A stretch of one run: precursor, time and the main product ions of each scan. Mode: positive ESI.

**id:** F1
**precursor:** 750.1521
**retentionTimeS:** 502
133.103  5
189.095  5
205.086  5
233.079  7
251.091  22
252.092  8
269.104  8
331.147  5
352.109  5
487.183  5
489.203  4
637.285  6
653.318  5
654.333  7
655.316  5
693.349  16
694.353  17
695.339  14
708.942  4
709.379  100
710.382  47
711.378  69
712.383  22
713.384  5
747.493  15
748.506  13

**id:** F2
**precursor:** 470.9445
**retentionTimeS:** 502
110.840  12
116.051  60
117.052  13
118.049  11
129.983  13
138.124  11
141.101  13
149.918  12
172.116  100
173.118  29
174.112  12
180.962  12
208.076  11
215.023  13
221.797  11
242.845  13
271.023  15
284.016  14
285.023  12
286.037  14
303.821  17
332.150  11
342.424  11
344.309  15
352.840  10
368.339  11
394.692  12
469.374  36

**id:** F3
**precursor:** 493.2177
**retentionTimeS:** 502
138.972  14
139.949  16
140.145  24
172.854  17
177.158  19
201.133  18
209.065  15
225.889  14
238.227  22
251.266  15
261.273  19
266.937  13
269.143  42
269.267  13
270.142  16
270.319  24
274.795  18
316.877  18
381.261  100
382.257  17
383.266  21
391.303  22
403.087  16
415.338  14
490.316  24
491.233  24
491.306  16
491.346  19

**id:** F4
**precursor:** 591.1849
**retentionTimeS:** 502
121.059  29
122.105  30
149.058  26
164.120  32
165.049  27
167.074  84
173.081  28
211.061  23
212.061  24
214.083  38
229.064  25
235.135  26
286.356  26
307.120  25
309.138  24
322.210  25
359.296  23
479.262  45
481.282  42
482.283  33
490.446  27
508.446  29
536.338  31
554.896  32
566.314  24
588.505  36
589.387  69
589.426  100

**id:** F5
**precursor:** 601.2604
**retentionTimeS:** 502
129.988  26
179.005  31
179.122  26
194.990  28
196.000  31
197.886  31
209.022  40
220.108  33
229.004  29
247.013  41
249.088  35
292.157  27
306.247  26
332.172  30
421.257  33
422.275  26
437.227  33
451.178  29
476.309  26
497.071  29
506.174  33
525.356  41
532.859  31
568.362  30
582.100  44
595.997  26
598.397  100
598.896  53

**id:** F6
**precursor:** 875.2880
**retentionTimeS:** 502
231.096  31
232.111  34
249.106  30
259.097  33
260.090  24
261.108  21
270.147  26
277.106  27
287.087  50
305.101  82
305.181  31
306.114  44
323.113  75
347.229  31
362.158  26
423.298  21
471.107  26
532.299  23
703.421  35
812.585  28
814.605  26
815.559  40
816.560  28
817.547  29
817.593  23
869.698  21
872.619  100
873.630  50

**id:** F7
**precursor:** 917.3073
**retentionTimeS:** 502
107.049  16
149.059  18
163.113  37
163.183  15
164.117  18
220.174  20
226.959  14
365.191  15
415.175  100
416.180  19
471.237  81
472.240  32
513.251  17
526.817  15
527.298  54
528.296  40
563.224  25
581.243  18
583.367  17
619.300  17
639.408  15
675.347  20
676.350  14
731.409  14
789.984  23
857.604  20
915.616  23
915.673  19

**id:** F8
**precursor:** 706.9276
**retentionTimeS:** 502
157.088  61
161.110  52
223.066  63
251.083  46
267.099  67
269.868  42
281.056  51
292.314  57
293.158  48
359.040  43
370.079  49
371.205  52
421.813  49
439.143  53
505.314  46
514.216  53
535.338  48
592.397  44
595.968  54
641.476  49
661.437  54
678.444  53
680.862  73
703.499  70
704.494  100
704.647  47
704.951  52
705.377  46

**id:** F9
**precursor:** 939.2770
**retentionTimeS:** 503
129.989  13
158.968  15
163.105  14
217.104  25
219.171  100
220.175  32
301.178  21
302.184  17
329.262  14
371.152  13
421.267  14
471.229  23
472.254  18
528.303  25
631.401  22
632.393  18
632.511  13
639.418  21
661.407  77
662.398  24
665.414  13
685.280  13
694.387  15
830.836  13
906.111  13
935.549  15
937.589  22
937.657  14

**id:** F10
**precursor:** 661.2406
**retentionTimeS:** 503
95.086  8
151.076  35
172.114  10
179.071  36
197.078  17
207.066  19
208.066  11
223.136  8
225.077  44
226.084  13
265.066  14
304.168  8
325.090  11
333.076  8
377.195  47
437.219  16
438.213  10
489.322  11
548.092  8
549.339  100
550.344  62
551.352  14
558.955  8
601.450  12
602.455  13
659.439  11
659.479  8
659.521  8

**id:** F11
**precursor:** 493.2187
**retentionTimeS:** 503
135.079  13
150.159  20
183.789  15
201.020  14
258.998  14
269.135  44
276.781  16
288.151  18
302.705  15
304.790  16
312.845  17
319.110  13
320.801  14
329.017  12
332.869  20
349.298  17
357.153  22
370.708  19
380.396  19
381.266  100
382.267  55
383.259  19
386.225  14
423.233  20
465.216  20
490.125  18
490.355  21
493.224  13

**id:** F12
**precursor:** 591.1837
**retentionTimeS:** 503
121.035  60
122.098  57
139.077  49
155.074  51
182.050  56
184.892  67
195.060  52
212.130  48
213.081  100
245.009  51
307.175  56
309.327  47
369.145  48
371.166  49
387.188  52
419.222  76
423.195  52
445.309  54
479.256  98
480.253  48
481.275  87
524.376  55
552.125  52
587.414  49
587.551  69
588.442  49
589.410  62
589.435  74

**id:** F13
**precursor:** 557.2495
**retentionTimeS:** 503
129.990  100
158.967  51
224.107  49
231.109  38
276.805  38
284.809  52
307.143  42
311.298  40
319.196  41
342.281  44
361.242  48
375.910  57
390.214  38
391.276  53
433.150  34
449.277  41
475.736  40
482.677  48
493.383  44
516.580  34
524.185  45
552.345  36
554.434  79
554.870  46
555.272  38
555.318  58
555.374  97
555.483  73

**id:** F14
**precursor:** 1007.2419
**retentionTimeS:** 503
119.982  26
144.095  21
243.109  17
301.159  23
311.291  19
316.230  18
327.239  17
352.841  21
354.915  17
359.871  19
369.934  18
429.282  21
456.262  19
500.299  21
513.833  19
523.128  22
588.037  25
631.391  19
661.439  35
662.460  26
933.649  17
939.589  100
940.581  93
941.605  49
942.654  17
988.088  19
1003.658  19
1004.266  21

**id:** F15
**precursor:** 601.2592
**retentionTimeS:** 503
137.010  61
139.026  66
158.970  64
164.988  64
175.120  76
178.047  51
180.986  69
184.890  71
185.095  51
194.991  59
197.000  53
217.069  47
248.165  46
343.140  64
361.223  46
365.225  45
367.194  45
411.947  54
443.354  51
505.355  54
537.377  46
553.866  61
598.398  100
598.456  57
598.815  45
598.898  81
599.374  61
601.267  46

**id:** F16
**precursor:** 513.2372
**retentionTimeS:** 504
107.967  83
122.097  61
131.091  76
158.967  68
183.067  75
229.023  59
233.980  97
238.953  75
239.230  64
248.103  85
252.002  61
257.185  78
262.865  68
283.266  64
314.809  83
320.880  100
337.244  78
374.045  75
379.159  64
391.158  71
393.207  68
429.306  85
435.182  68
449.088  83
494.188  88
505.874  61
510.559  61
510.869  92

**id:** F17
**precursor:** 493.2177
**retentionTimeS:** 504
114.937  20
131.000  19
135.000  29
147.008  26
147.061  26
173.923  20
184.884  20
252.157  20
261.155  24
269.032  22
269.133  62
270.138  29
274.812  22
305.740  20
307.803  26
331.331  31
356.958  22
367.943  26
381.265  100
381.302  46
381.788  21
382.259  29
408.802  28
434.228  26
463.231  21
490.319  34
490.387  21
491.316  38

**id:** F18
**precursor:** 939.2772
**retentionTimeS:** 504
118.116  38
122.097  32
142.908  35
217.103  72
219.170  61
220.176  32
226.948  100
258.899  34
287.034  42
317.215  37
362.930  36
416.163  33
447.909  35
479.242  30
569.303  31
589.075  32
624.797  36
633.518  31
639.419  35
661.411  38
662.436  32
739.227  33
825.945  38
827.948  31
936.169  33
937.587  32
937.663  33
939.289  38

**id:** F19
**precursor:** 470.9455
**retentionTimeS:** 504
99.015  5
107.968  6
116.053  42
129.988  6
132.863  8
169.970  7
172.116  66
173.132  7
174.175  8
176.022  7
184.904  6
197.965  6
198.029  6
200.967  8
204.040  8
208.082  8
217.949  6
226.176  6
227.192  6
286.030  8
362.795  6
401.188  7
410.974  6
424.902  8
425.295  8
440.359  6
469.252  6
469.385  100

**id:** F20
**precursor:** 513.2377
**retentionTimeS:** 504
128.136  65
158.973  73
172.114  71
207.856  60
231.784  75
242.849  82
263.725  51
266.132  62
316.793  76
371.084  53
372.250  76
422.881  89
441.157  65
442.186  82
443.777  60
450.921  56
474.812  100
475.077  64
482.170  53
482.795  58
485.918  58
501.957  62
504.345  64
510.343  100
510.856  69
511.266  89
511.338  87
511.572  80

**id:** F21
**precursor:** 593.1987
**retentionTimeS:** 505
149.052  28
151.039  28
167.072  26
174.094  30
177.057  29
192.197  28
213.074  88
214.079  66
237.819  29
253.883  27
292.063  28
299.962  29
305.020  38
305.171  52
310.140  32
347.779  28
367.146  53
386.171  26
421.287  32
479.266  42
481.251  28
487.326  28
533.392  32
535.409  38
562.368  27
586.870  33
589.396  28
591.376  100

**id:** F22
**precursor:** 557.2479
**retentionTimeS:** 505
129.988  43
141.108  36
146.049  39
152.965  27
181.946  26
226.955  27
233.116  37
279.264  33
286.141  29
357.143  28
390.328  27
410.373  29
449.110  32
458.765  30
466.011  29
487.240  32
491.312  28
491.872  29
514.831  33
522.432  28
549.113  46
553.637  27
554.374  54
554.410  30
554.876  100
555.253  30
555.405  26
555.465  33

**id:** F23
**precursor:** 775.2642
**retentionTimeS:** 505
112.872  59
128.141  57
133.106  56
144.105  62
158.963  54
190.965  55
249.073  100
249.103  55
260.166  54
265.080  64
265.954  66
267.080  56
282.179  54
288.160  99
294.934  60
295.120  74
306.180  97
340.153  67
360.033  55
507.326  56
589.320  90
607.418  62
663.410  67
664.421  57
693.996  56
714.488  58
772.475  62
773.511  73

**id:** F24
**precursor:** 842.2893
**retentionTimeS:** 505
101.045  40
105.055  42
122.101  75
158.964  58
232.139  42
233.119  47
241.044  48
245.118  51
254.145  42
264.100  42
272.160  69
282.150  47
283.141  100
283.153  70
298.988  47
300.148  97
311.210  46
318.166  50
328.173  51
346.165  66
364.177  59
386.007  42
498.266  52
543.707  43
610.406  56
670.441  42
690.542  42
782.549  82

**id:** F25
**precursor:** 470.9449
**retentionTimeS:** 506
112.030  5
116.053  20
117.020  5
117.054  9
118.051  6
121.063  5
127.041  7
128.147  6
129.988  6
141.177  5
148.118  6
165.147  5
172.115  22
173.117  5
180.050  6
185.881  5
190.042  5
190.067  5
195.995  5
208.079  5
218.061  5
223.943  7
230.785  5
287.874  5
396.102  5
415.149  5
467.817  5
469.385  100

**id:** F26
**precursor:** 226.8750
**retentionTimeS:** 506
102.930  31
126.972  47
142.086  30
153.068  29
164.978  25
182.085  40
185.095  28
185.117  28
197.109  30
198.119  22
198.180  15
209.106  48
210.088  34
210.114  100
211.127  49
212.136  29
225.142  33

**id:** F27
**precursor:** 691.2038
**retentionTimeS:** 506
131.084  16
176.201  23
177.088  20
189.100  18
205.086  42
223.095  27
233.081  54
251.092  62
264.125  17
309.184  22
325.159  44
332.161  16
345.652  17
416.334  17
505.942  18
519.298  32
520.297  28
577.370  27
610.462  17
629.457  20
631.417  23
637.280  19
653.283  19
653.335  32
688.358  17
688.458  32
688.497  40
689.489  100

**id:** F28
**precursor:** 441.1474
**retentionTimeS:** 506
161.125  54
177.130  46
184.884  59
186.884  49
195.063  51
224.912  63
274.924  54
336.251  51
343.291  41
352.296  40
357.127  59
371.166  100
375.178  49
381.301  37
412.141  30
416.984  65
439.319  57
439.503  40

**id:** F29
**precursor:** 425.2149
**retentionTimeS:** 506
133.966  69
156.989  82
175.164  65
210.822  10
247.073  80
260.265  65
263.330  100
280.173  53
321.130  82
345.655  53
357.142  76
381.162  63
384.694  67
407.664  94
408.211  90
409.169  73
413.204  71
418.880  73
421.879  43

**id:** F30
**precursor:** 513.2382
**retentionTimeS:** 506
116.055  40
135.010  29
137.092  46
158.965  82
184.888  100
202.125  44
213.108  72
237.246  38
252.201  54
272.895  43
274.812  45
287.145  38
289.253  30
311.235  49
318.783  44
333.127  44
363.816  30
386.257  41
411.309  34
415.993  33
431.235  56
469.372  39
471.103  57
510.325  33
510.847  45
511.399  50

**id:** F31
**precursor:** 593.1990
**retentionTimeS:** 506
123.117  35
151.041  34
174.131  33
184.884  34
214.111  32
247.786  44
250.882  33
267.113  37
284.289  34
320.880  40
371.174  34
477.322  33
479.266  40
481.305  43
523.279  33
532.346  55
532.392  35
533.376  90
534.382  48
545.370  48
553.867  36
556.328  37
558.664  39
589.396  40
590.449  54
590.617  39
591.384  100
591.474  45

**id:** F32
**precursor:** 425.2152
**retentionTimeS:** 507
102.090  84
136.113  69
182.898  100
188.996  53
203.071  94
207.030  80
213.102  47
215.074  47
271.801  80
274.881  61
295.026  55
323.982  78
349.120  65
351.165  86
365.979  31
366.177  69
371.149  69
394.662  67
396.264  55
411.419  65
417.903  84
420.054  90
422.116  41
422.693  31
423.373  61

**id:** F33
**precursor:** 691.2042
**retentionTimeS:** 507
158.962  24
177.093  24
197.100  17
200.868  17
205.085  52
226.942  17
233.080  54
251.092  100
252.098  49
269.100  79
270.111  19
325.166  36
404.195  24
407.167  24
519.299  32
575.348  19
577.365  30
578.366  20
579.312  21
580.317  22
594.527  17
615.326  17
631.420  47
632.450  21
653.309  32
654.319  20
688.470  25
689.507  55

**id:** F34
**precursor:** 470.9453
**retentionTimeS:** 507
116.057  37
118.047  10
119.066  13
126.927  13
156.877  8
166.095  8
172.117  81
173.122  17
197.982  11
244.125  6
268.060  9
270.042  14
270.235  9
279.893  23
280.990  7
286.037  9
301.989  13
333.323  9
337.303  12
379.900  10
383.676  8
385.237  12
385.323  11
394.254  10
410.333  9
469.118  9
469.316  13
469.383  100

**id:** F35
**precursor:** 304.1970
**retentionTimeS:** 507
120.084  61
120.099  18
170.915  47
172.114  32
212.238  100
213.247  44
260.130  56
274.149  52

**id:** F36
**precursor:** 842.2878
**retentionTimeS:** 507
196.057  41
219.091  49
226.952  58
227.033  60
245.149  56
254.154  76
272.165  79
283.072  42
300.004  50
300.159  92
301.165  50
318.171  100
328.158  56
346.166  61
364.177  51
498.278  69
498.318  59
500.237  46
558.306  47
590.680  43
610.420  63
670.427  52
730.438  57
782.557  98
783.575  80
784.571  50
784.617  45
805.545  45

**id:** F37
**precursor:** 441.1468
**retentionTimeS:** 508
100.095  20
107.074  80
144.019  22
170.999  53
193.097  61
222.819  20
273.128  84
287.034  69
313.877  100
371.118  92
371.160  100
375.163  61
401.169  69
438.415  43
438.469  73

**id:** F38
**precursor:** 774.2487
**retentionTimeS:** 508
97.901  56
129.990  65
135.040  51
175.117  57
190.089  55
213.102  51
217.926  63
242.155  53
249.073  77
260.170  60
270.151  91
287.148  55
288.159  100
299.150  51
306.172  74
332.158  63
333.143  61
334.161  82
447.298  55
515.961  55
543.343  70
547.384  52
663.410  82
714.481  67
715.479  61
718.492  65
726.758  54
772.496  54

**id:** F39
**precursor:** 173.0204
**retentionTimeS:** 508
106.068  33
112.127  55
116.049  36
129.075  46
143.082  34
145.074  22
156.080  48
158.099  100
159.096  86
159.819  20

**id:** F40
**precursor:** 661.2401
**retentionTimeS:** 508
133.066  19
151.075  6
161.060  28
163.075  5
179.070  31
189.054  21
207.066  36
208.068  7
225.076  100
226.079  21
243.085  8
265.070  6
377.192  19
378.196  6
489.318  26
490.319  8
546.380  8
549.339  32
550.341  7
601.441  43
602.444  27
658.499  14
659.497  6

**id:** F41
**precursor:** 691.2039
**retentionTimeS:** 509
131.086  40
159.083  36
161.098  22
169.068  28
177.091  33
187.075  48
188.081  20
189.091  21
205.085  48
223.091  24
233.081  71
234.084  20
251.091  100
269.102  45
270.109  29
307.155  24
347.146  39
407.147  22
459.261  26
465.230  21
519.296  31
571.401  20
577.372  47
579.310  27
631.424  57
632.430  39
688.474  28
689.497  75

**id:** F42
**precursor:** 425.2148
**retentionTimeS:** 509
116.983  86
173.011  78
176.204  24
185.891  100
221.057  82
308.089  46
311.287  72
315.271  62
357.165  72
360.792  66
376.300  76
385.178  52
408.243  30
423.196  70

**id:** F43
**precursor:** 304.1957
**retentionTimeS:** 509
137.913  13
145.110  10
212.240  100
213.241  23
288.161  14
290.137  9
302.169  8

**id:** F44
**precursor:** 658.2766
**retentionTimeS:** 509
133.066  9
135.047  5
135.083  4
161.062  34
162.060  4
179.070  24
189.056  20
207.064  42
208.067  8
225.077  100
226.080  7
233.149  4
243.083  15
305.169  5
377.192  34
432.233  5
434.258  6
437.209  8
489.319  32
490.321  12
544.355  9
546.374  10
548.391  4
549.338  31
550.343  6
601.445  35
602.438  13
656.488  14

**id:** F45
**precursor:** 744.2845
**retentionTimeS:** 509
158.968  11
161.092  13
177.089  15
189.091  17
205.086  64
215.070  13
216.140  13
218.149  14
226.949  15
233.082  30
244.129  12
251.091  100
262.142  15
269.112  13
371.164  12
442.256  17
460.257  11
520.281  12
554.410  13
572.368  20
572.396  15
661.473  12
666.535  12
684.513  11
687.487  25
688.522  15
740.482  12
741.504  12

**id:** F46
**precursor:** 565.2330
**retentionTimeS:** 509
95.082  11
97.026  11
158.967  12
183.943  13
184.883  14
188.028  10
226.954  21
227.943  14
243.929  10
264.931  11
267.253  11
282.272  11
282.302  10
308.051  14
356.319  15
380.249  14
392.927  13
451.295  18
489.368  12
507.344  11
509.345  13
532.355  14
562.362  14
562.490  12
562.847  12
562.875  17
563.382  100
563.496  17

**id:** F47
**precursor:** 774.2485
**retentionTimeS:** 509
138.065  39
150.055  39
158.960  65
221.080  64
226.120  36
231.109  49
234.159  37
243.140  43
259.091  59
270.151  41
284.923  53
295.122  40
300.880  41
317.144  42
362.935  43
370.202  40
381.326  38
439.137  47
448.367  40
487.336  55
543.377  39
604.380  37
660.379  55
714.479  100
715.487  47
767.616  43
771.544  38
772.501  58

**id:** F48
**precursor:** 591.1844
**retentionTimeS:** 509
129.990  39
137.061  37
139.073  44
147.047  51
151.075  57
182.892  39
193.125  43
208.140  35
211.061  75
252.995  52
307.130  34
309.128  44
385.182  41
420.244  48
474.279  35
479.264  59
479.329  41
480.264  72
497.316  44
531.361  37
532.371  39
554.865  43
555.887  41
566.353  42
588.560  64
589.017  37
589.388  100
589.438  41

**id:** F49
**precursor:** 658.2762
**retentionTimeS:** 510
133.067  13
161.060  34
163.075  6
165.055  7
179.070  28
180.035  6
189.055  19
190.059  5
197.079  7
207.064  50
225.076  100
226.079  10
243.088  9
265.067  9
377.197  32
378.200  6
432.229  7
437.219  8
489.316  37
490.329  8
544.357  8
546.365  5
547.385  5
549.341  29
550.340  6
601.442  43
602.448  11
656.481  18

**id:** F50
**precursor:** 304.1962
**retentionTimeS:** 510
106.994  50
112.106  32
154.087  29
212.072  15
212.233  100
212.269  42
213.239  40
246.116  28
259.139  29
290.168  24
291.172  25
302.155  32

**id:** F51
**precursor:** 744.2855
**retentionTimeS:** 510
115.118  16
129.988  15
161.099  37
169.094  15
181.050  14
187.078  19
205.085  49
206.087  14
223.093  29
226.955  19
233.080  49
234.151  19
242.123  16
251.091  100
265.962  21
269.102  17
424.282  17
460.263  16
572.371  21
575.355  19
632.409  25
661.453  17
666.539  15
684.516  18
687.478  31
688.510  18
741.473  17
742.516  15

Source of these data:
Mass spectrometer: maXis
Method: Bruker maXis qTOF, C18, positive ESI, data-dependent MS/MS
Run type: standard
Material: 3-Methoxy-dictamnine-4-(2,3,4-trimethoxy)-benzoic acid
Extract: methanol
Dataset: Pretwick Phytochemical Library (NIH)
